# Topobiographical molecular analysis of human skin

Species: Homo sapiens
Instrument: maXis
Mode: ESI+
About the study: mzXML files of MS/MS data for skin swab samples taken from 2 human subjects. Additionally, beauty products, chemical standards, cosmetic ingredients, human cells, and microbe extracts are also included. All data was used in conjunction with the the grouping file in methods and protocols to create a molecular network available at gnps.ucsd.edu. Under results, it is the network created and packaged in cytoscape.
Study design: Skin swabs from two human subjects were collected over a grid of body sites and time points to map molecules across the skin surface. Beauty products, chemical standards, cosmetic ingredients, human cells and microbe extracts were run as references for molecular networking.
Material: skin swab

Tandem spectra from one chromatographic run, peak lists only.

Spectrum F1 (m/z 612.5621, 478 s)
(595.478,100), (596.483,36), (313.309,21), (371.226,19), (133.088,15), (177.111,11), (221.137,10), (597.490,8), (357.335,6), (265.165,5)

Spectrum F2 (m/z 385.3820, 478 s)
(367.335,100), (368.339,22), (145.100,19), (161.132,19), (241.193,18), (219.214,16), (157.103,16), (325.296,16), (131.085,15), (105.070,13)

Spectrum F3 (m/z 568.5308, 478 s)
(551.452,100), (552.456,30), (327.201,19), (177.112,14), (313.310,13), (553.456,9), (133.085,7), (221.139,7), (357.334,7), (309.190,5)

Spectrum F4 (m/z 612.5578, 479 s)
(595.476,100), (596.477,75), (283.267,51), (313.306,45), (177.113,39), (610.446,37), (597.471,35), (365.130,23), (215.151,23), (133.086,21)

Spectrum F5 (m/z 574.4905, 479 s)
(554.458,100), (337.102,61), (261.113,56), (365.134,54), (177.991,31), (314.697,31), (537.399,31), (112.088,30), (137.094,30), (274.011,30)

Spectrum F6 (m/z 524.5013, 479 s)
(507.426,100), (283.175,31), (508.428,29), (133.086,9), (225.258,9), (357.335,8), (177.112,7), (313.309,7), (509.430,7), (284.177,6)

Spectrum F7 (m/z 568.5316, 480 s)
(551.452,100), (552.454,27), (133.086,19), (177.111,15), (553.452,14), (327.201,12), (313.309,10), (221.136,7), (134.093,7), (357.331,6)

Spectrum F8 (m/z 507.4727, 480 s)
(427.338,100), (428.342,34), (133.085,25), (313.306,21), (239.143,20), (134.089,16), (227.161,16), (283.177,16), (314.313,13), (177.114,11)

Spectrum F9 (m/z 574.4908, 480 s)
(337.103,100), (365.143,43), (387.135,41), (366.152,38), (261.110,37), (133.098,32), (292.201,32), (329.209,31), (105.035,30), (337.201,30)

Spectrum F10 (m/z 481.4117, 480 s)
(463.400,100), (464.404,46), (239.148,37), (133.086,28), (177.109,15), (313.306,13), (465.408,8), (357.329,5), (394.228,4), (438.076,4)

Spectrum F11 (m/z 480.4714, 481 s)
(463.400,100), (239.148,27), (464.404,24), (133.086,20), (177.112,6), (313.308,6), (465.405,6), (357.334,3)

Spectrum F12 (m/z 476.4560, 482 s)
(463.400,100), (239.149,27), (109.102,15), (133.085,13), (203.179,12), (357.335,11), (149.134,10), (177.113,9), (107.085,8), (313.307,8)
